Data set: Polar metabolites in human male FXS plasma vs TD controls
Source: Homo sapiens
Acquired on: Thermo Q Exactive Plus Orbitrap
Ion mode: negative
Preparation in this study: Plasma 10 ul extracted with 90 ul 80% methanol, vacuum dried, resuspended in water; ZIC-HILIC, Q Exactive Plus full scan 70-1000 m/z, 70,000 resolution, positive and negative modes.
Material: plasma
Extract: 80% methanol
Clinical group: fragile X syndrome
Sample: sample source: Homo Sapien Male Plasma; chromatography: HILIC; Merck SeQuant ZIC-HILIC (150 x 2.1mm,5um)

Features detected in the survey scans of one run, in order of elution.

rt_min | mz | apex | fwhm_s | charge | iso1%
2.95 | 209.045 | 1.5e5 | 26 | - | -
2.95 | 197.083 | 9.4e4 | 19 | - | -
2.95 | 127.075 | 7.7e4 | 17 | - | -
2.95 | 138.055 | 6.7e4 | 12 | - | -
2.95 | 180.077 | 6.6e4 | 6 | - | -
2.98 | 179.053 | 5.1e5 | 23 | - | -
2.98 | 352.016 | 2.9e5 | 20 | 1 | 14
2.98 | 220.101 | 7.8e4 | 3 | - | -
2.98 | 249.007 | 6.7e4 | 12 | - | -
3.00 | 145.061 | 2.9e5 | 33 | - | -
3.00 | 117.927 | 8.1e4 | 23 | - | -
3.03 | 101.060 | 5.0e5 | 40 | - | -
3.03 | 134.060 | 4.2e5 | 26 | - | -
3.03 | 238.108 | 1.6e5 | 157 | - | -
3.03 | 162.019 | 1.1e5 | 16 | - | -
3.03 | 168.049 | 7.2e4 | 13 | - | -
3.03 | 162.041 | 6.9e4 | 10 | - | -
3.03 | 429.994 | 6.8e4 | 24 | - | -
3.03 | 199.098 | 6.8e4 | 7 | - | -
3.05 | 121.028 | 3.9e5 | 97 | - | -
3.05 | 188.034 | 2.1e5 | 24 | - | -
3.05 | 192.981 | 1.4e5 | 12 | - | -
3.05 | 190.054 | 1.3e5 | 24 | - | -
3.05 | 206.045 | 1.1e5 | 30 | - | -
3.05 | 117.020 | 9.8e4 | 6 | - | -
3.05 | 144.019 | 7.5e4 | 7 | - | -
3.05 | 266.151 | 6.9e4 | 23 | - | -
3.05 | 95.013 | 6.7e4 | 7 | - | -
3.07 | 144.045 | 1.9e5 | 23 | - | -
3.07 | 104.024 | 1.4e5 | 13 | - | -
3.07 | 126.018 | 1.1e5 | 39 | - | -
3.07 | 137.046 | 1.0e5 | 13 | - | -
3.07 | 123.030 | 9.4e4 | 9 | - | -
3.07 | 122.054 | 8.9e4 | 17 | - | -
3.07 | 121.059 | 8.2e4 | 17 | - | -
3.07 | 160.070 | 7.7e4 | 10 | - | -
3.07 | 106.048 | 7.7e4 | 14 | - | -
3.07 | 135.038 | 7.5e4 | 7 | - | -
3.07 | 124.014 | 7.2e4 | 6 | - | -
3.07 | 103.998 | 7.0e4 | 7 | - | -
3.07 | 149.082 | 6.9e4 | 10 | - | -
3.07 | 105.018 | 6.7e4 | 6 | - | -
3.10 | 115.014 | 1.7e5 | 9 | - | -
3.10 | 143.070 | 1.1e5 | 93 | - | -
3.10 | 130.065 | 7.0e4 | 13 | - | -
3.12 | 79.956 | 2.6e5 | 33 | - | -
3.12 | 139.003 | 6.7e4 | 7 | - | -
3.15 | 194.905 | 6.3e5 | 129 | - | -
3.15 | 164.034 | 7.4e4 | 12 | - | -
3.15 | 437.069 | 6.8e4 | 33 | - | -
3.17 | 129.038 | 7.5e4 | 27 | - | -
3.19 | 130.929 | 6.0e5 | 13 | - | -
3.19 | 84.027 | 1.7e5 | 6 | - | -
3.19 | 194.939 | 1.1e5 | 34 | - | -
3.19 | 203.057 | 1.0e5 | 6 | - | -
3.19 | 155.045 | 8.0e4 | 11 | - | -
3.19 | 94.976 | 6.8e4 | 6 | - | -
3.22 | 204.981 | 3.3e5 | 10 | - | -
3.22 | 175.025 | 8.0e4 | 10 | - | -
3.22 | 132.867 | 7.3e4 | 17 | - | -
3.22 | 139.014 | 6.9e4 | 6 | - | -
3.24 | 86.939 | 2.2e5 | 14 | - | -
3.24 | 95.013 | 9.1e4 | 60 | - | -
3.27 | 117.927 | 9.6e4 | 37 | - | -
3.27 | 90.970 | 8.2e4 | 6 | - | -
3.29 | 239.104 | 1.5e5 | 6 | - | -
3.29 | 186.113 | 9.1e4 | 23 | - | -
3.29 | 123.901 | 8.8e4 | 59 | - | -
3.29 | 118.058 | 8.4e4 | 11 | - | -
3.31 | 188.071 | 5.8e5 | 17 | - | -
3.31 | 259.010 | 9.2e4 | 11 | - | -
3.32 | 230.013 | 3.8e5 | 11 | - | -
3.34 | 176.038 | 4.4e5 | 20 | - | -
3.34 | 149.994 | 8.9e4 | 6 | - | -
3.34 | 149.986 | 7.8e4 | 10 | - | -
3.34 | 541.266 | 2.3e5 | 38 | - | -
3.36 | 202.050 | 5.0e5 | 26 | - | -
3.36 | 76.003 | 3.1e5 | 17 | - | -
3.36 | 162.078 | 2.5e5 | 26 | - | -
3.36 | 205.073 | 1.9e5 | 30 | - | -
3.36 | 239.104 | 1.7e5 | 20 | - | -
3.36 | 144.066 | 1.5e5 | 37 | - | -
3.36 | 115.029 | 1.4e5 | 17 | - | -
3.36 | 170.046 | 1.3e5 | 20 | - | -
3.36 | 172.070 | 1.2e5 | 32 | - | -
3.36 | 218.104 | 1.2e5 | 24 | - | -
3.36 | 172.051 | 1.2e5 | 24 | - | -
3.36 | 117.045 | 1.2e5 | 19 | - | -
3.36 | 158.054 | 1.1e5 | 19 | - | -
3.36 | 195.066 | 1.1e5 | 27 | - | -
3.36 | 106.036 | 1.0e5 | 29 | - | -
3.36 | 96.044 | 9.8e4 | 56 | - | -
3.36 | 227.068 | 9.7e4 | 5 | - | -
3.36 | 137.071 | 9.4e4 | 23 | - | -
3.36 | 174.041 | 9.0e4 | 24 | - | -
3.36 | 84.044 | 8.9e4 | 16 | - | -
3.36 | 227.093 | 8.6e4 | 4 | - | -
3.36 | 187.081 | 8.4e4 | 17 | - | -
3.36 | 167.045 | 7.8e4 | 16 | - | -
3.36 | 154.061 | 7.6e4 | 13 | - | -
3.36 | 149.054 | 7.6e4 | 7 | - | -
3.36 | 162.041 | 6.8e4 | 14 | - | -
3.38 | 130.050 | 1.0e5 | 82 | - | -
3.38 | 94.976 | 6.8e4 | 7 | - | -
3.39 | 542.269 | 7.2e4 | 49 | 1 | 22
3.41 | 195.905 | 1.1e5 | 75 | - | -
3.41 | 140.071 | 9.9e4 | 24 | - | -
3.41 | 220.101 | 7.8e4 | 4 | - | -
3.41 | 165.066 | 7.8e4 | 36 | - | -
3.41 | 154.086 | 7.5e4 | 62 | - | -
3.41 | 265.148 | 3.0e5 | 161 | - | -
3.43 | 151.061 | 1.6e5 | 17 | - | -
3.43 | 100.998 | 1.5e5 | 16 | - | -
3.43 | 123.030 | 1.3e5 | 9 | - | -
3.43 | 100.003 | 1.1e5 | 40 | - | -
3.43 | 199.018 | 1.1e5 | 14 | - | -
3.43 | 190.061 | 9.6e4 | 22 | - | -
3.43 | 165.041 | 9.1e4 | 11 | - | -
3.43 | 135.038 | 8.0e4 | 10 | - | -
3.43 | 331.061 | 7.2e4 | 11 | - | -
3.43 | 125.071 | 6.7e4 | 6 | - | -
3.43 | 141.029 | 6.7e4 | 10 | - | -
3.46 | 94.003 | 3.3e5 | 17 | - | -
3.46 | 239.105 | 2.2e5 | 13 | - | -
3.46 | 104.024 | 1.7e5 | 14 | - | -
3.46 | 94.040 | 1.2e5 | 20 | - | -
3.46 | 126.055 | 1.2e5 | 32 | - | -
3.46 | 146.046 | 1.1e5 | 7 | - | -
3.46 | 151.112 | 1.1e5 | 23 | - | -
3.46 | 155.045 | 1.0e5 | 30 | - | -
3.46 | 189.041 | 9.8e4 | 19 | - | -
3.46 | 79.029 | 9.8e4 | 19 | - | -
3.46 | 153.066 | 9.4e4 | 30 | - | -
3.46 | 149.071 | 8.8e4 | 29 | - | -
3.46 | 220.976 | 7.8e4 | 4 | - | -
3.46 | 139.014 | 7.7e4 | 16 | - | -
3.46 | 127.075 | 6.9e4 | 13 | - | -
3.48 | 73.016 | 7.0e4 | 6 | - | -
3.53 | 119.041 | 1.9e5 | 34 | - | -
3.53 | 196.105 | 1.5e5 | 30 | - | -
3.53 | 122.054 | 8.6e4 | 7 | - | -
3.53 | 139.003 | 7.8e4 | 10 | - | -
3.53 | 150.041 | 7.6e4 | 7 | - | -
3.53 | 216.052 | 6.8e4 | 6 | - | -
3.53 | 134.972 | 6.6e4 | 30 | - | -
3.55 | 212.057 | 1.0e5 | 27 | - | -
3.55 | 238.085 | 8.3e4 | 43 | - | -
3.58 | 218.996 | 1.4e5 | 14 | - | -
3.58 | 148.039 | 8.7e4 | 16 | - | -
3.58 | 167.107 | 8.4e4 | 36 | - | -
3.58 | 131.043 | 6.7e4 | 6 | - | -
3.60 | 261.074 | 8.3e4 | 33 | - | -
3.60 | 141.091 | 7.1e4 | 13 | - | -
3.62 | 193.061 | 1.4e5 | 19 | - | -
3.62 | 137.023 | 7.7e4 | 6 | - | -
3.62 | 155.107 | 7.1e4 | 10 | - | -
3.62 | 111.044 | 6.8e4 | 27 | - | -
3.63 | 413.058 | 8.2e4 | 29 | - | -
3.65 | 241.976 | 5.0e5 | 12 | 1 | 8
3.65 | 79.956 | 1.8e5 | 6 | - | -
3.65 | 233.924 | 1.1e5 | 74 | - | -
3.65 | 138.055 | 8.0e4 | 26 | - | -
3.65 | 491.036 | 7.2e4 | 29 | - | -
3.65 | 336.038 | 6.7e4 | 14 | - | -
3.67 | 133.991 | 6.2e5 | 14 | - | -
3.67 | 120.995 | 5.2e5 | 144 | - | -
3.67 | 194.045 | 2.0e5 | 13 | - | -
3.67 | 93.044 | 1.3e5 | 23 | - | -
3.67 | 174.022 | 1.3e5 | 104 | - | -
3.67 | 94.040 | 1.1e5 | 9 | - | -
3.67 | 144.019 | 9.2e4 | 9 | - | -
3.67 | 150.055 | 8.8e4 | 13 | - | -
3.67 | 139.003 | 6.7e4 | 26 | - | -
3.70 | 90.970 | 7.5e4 | 12 | - | -
3.72 | 127.039 | 1.0e5 | 56 | - | -
3.72 | 100.984 | 7.8e4 | 26 | - | -
3.74 | 248.973 | 7.9e5 | 312 | - | -
3.74 | 211.989 | 1.7e5 | 11 | - | -
3.74 | 84.027 | 9.1e4 | 13 | - | -
3.74 | 149.082 | 7.6e4 | 9 | - | -
3.77 | 79.956 | 3.7e5 | 11 | - | -
3.77 | 144.029 | 8.9e4 | 23 | - | -
3.79 | 190.010 | 1.9e5 | 13 | - | -
3.79 | 385.968 | 8.2e4 | 11 | - | -
3.79 | 246.008 | 7.0e4 | 13 | - | -
3.82 | 213.001 | 2.5e5 | 13 | - | -
3.82 | 121.028 | 2.3e5 | 43 | - | -
3.82 | 463.945 | 2.1e5 | 11 | 1 | 29
3.82 | 132.044 | 1.2e5 | 10 | - | -
3.82 | 243.992 | 1.2e5 | 16 | - | -
3.82 | 155.070 | 8.9e4 | 16 | - | -
3.82 | 84.044 | 8.0e4 | 10 | - | -
3.82 | 149.993 | 7.9e4 | 26 | - | -
3.82 | 96.959 | 7.3e4 | 9 | - | -
3.82 | 446.994 | 3.1e5 | 9 | 1 | 21
3.84 | 164.034 | 1.2e5 | 27 | - | -
3.84 | 90.026 | 8.4e4 | 17 | - | -
3.84 | 148.039 | 8.3e4 | 22 | - | -
3.86 | 233.984 | 1.2e5 | 11 | - | -
3.86 | 115.014 | 1.0e5 | 7 | - | -
